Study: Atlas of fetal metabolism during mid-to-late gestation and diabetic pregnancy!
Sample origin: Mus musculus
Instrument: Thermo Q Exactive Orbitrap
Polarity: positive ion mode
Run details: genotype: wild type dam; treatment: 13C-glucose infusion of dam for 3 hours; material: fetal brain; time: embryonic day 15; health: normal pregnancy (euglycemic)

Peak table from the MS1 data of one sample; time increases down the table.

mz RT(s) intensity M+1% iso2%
212.126 18 5.3e4 - -
210.196 25 7.4e3 - -
212.080 28 2.1e4 - -
366.208 28 5.3e3 - -
210.071 28 5.1e3 - -
309.179 28 4.9e3 - -
104.042 28 4.2e3 - -
118.120 31 5.2e3 - -
241.143 31 4.9e3 - -
140.070 31 4.4e3 - -
190.143 35 4.5e3 - -
232.039 35 4.4e3 - -
212.052 38 1.6e4 - -
115.094 38 4.3e3 - -
212.046 41 4.6e3 - -
212.135 45 1.8e4 - -
234.064 45 5.5e3 - -
104.074 45 4.6e3 - -
243.194 45 4.0e3 - -
433.040 45 4.0e3 - -
174.148 45 3.8e3 - -
154.989 49 2.8e4 - -
196.016 49 1.3e4 - -
223.168 49 4.0e3 - -
315.149 49 3.8e3 - -
113.060 49 3.7e3 - -
391.958 52 4.5e3 - -
148.034 52 4.3e3 - -
212.062 55 6.5e4 - -
212.131 55 3.9e4 - -
424.361 55 4.3e3 - -
104.099 59 7.3e3 - -
382.038 59 4.7e3 - -
171.185 62 1.1e4 - -
208.934 62 4.6e3 - -
143.070 62 4.4e3 - -
159.064 65 3.9e3 - -
478.026 69 4.7e3 - -
268.102 69 4.7e3 - -
225.195 69 4.2e3 - -
241.179 69 3.9e3 - -
232.039 72 4.1e3 - -
212.128 76 6.8e4 - -
212.012 76 4.8e4 - -
212.060 79 8.8e4 - -
834.526 85 2.0e5 - -
87.175 88 2.2e5 - -
441.786 88 2.1e5 - -
760.509 88 2.0e5 - -
732.334 88 1.8e5 - -
663.451 88 1.8e5 - -
87.510 88 1.7e5 - -
819.605 88 1.7e5 - -
738.502 88 1.7e5 - -
72.703 88 1.6e5 - -
149.023 88 1.5e5 - -
557.502 88 1.4e5 - -
90.177 88 1.3e5 - -
89.394 88 8.3e4 - -
78.615 91 2.1e5 - -
351.576 91 2.1e5 - -
676.488 91 1.9e5 - -
81.618 91 1.9e5 - -
860.611 91 1.9e5 - -
84.060 91 1.8e5 - -
351.242 91 1.8e5 - -
300.699 91 1.8e5 - -
294.860 91 1.7e5 - -
540.445 91 1.7e5 - -
760.353 91 1.5e5 - -
700.488 91 1.5e5 - -
570.455 91 1.5e5 - -
78.391 93 2.2e5 - -
424.361 93 2.2e5 - -
532.382 93 2.1e5 - -
280.386 93 2.1e5 - -
306.298 93 2.0e5 - -
701.556 93 1.8e5 - -
509.277 93 1.8e5 - -
468.387 93 1.7e5 - -
153.090 93 1.7e5 - -
390.319 93 1.7e5 - -
614.480 93 1.6e5 - -
283.408 93 1.6e5 - -
71.085 93 1.5e5 - -
772.581 93 1.4e5 - -
356.278 93 1.3e5 - -
288.252 93 1.2e5 - -
434.778 93 1.2e5 - -
199.168 93 1.1e5 - -
81.069 93 9.4e4 - -
140.885 96 2.2e5 - -
336.309 96 2.2e5 - -
72.044 96 2.2e5 - -
364.340 96 2.2e5 - -
295.273 96 1.9e5 - -
496.419 96 1.8e5 - -
650.436 96 1.7e5 - -
296.294 96 1.2e5 - -
91.286 96 1.1e5 - -
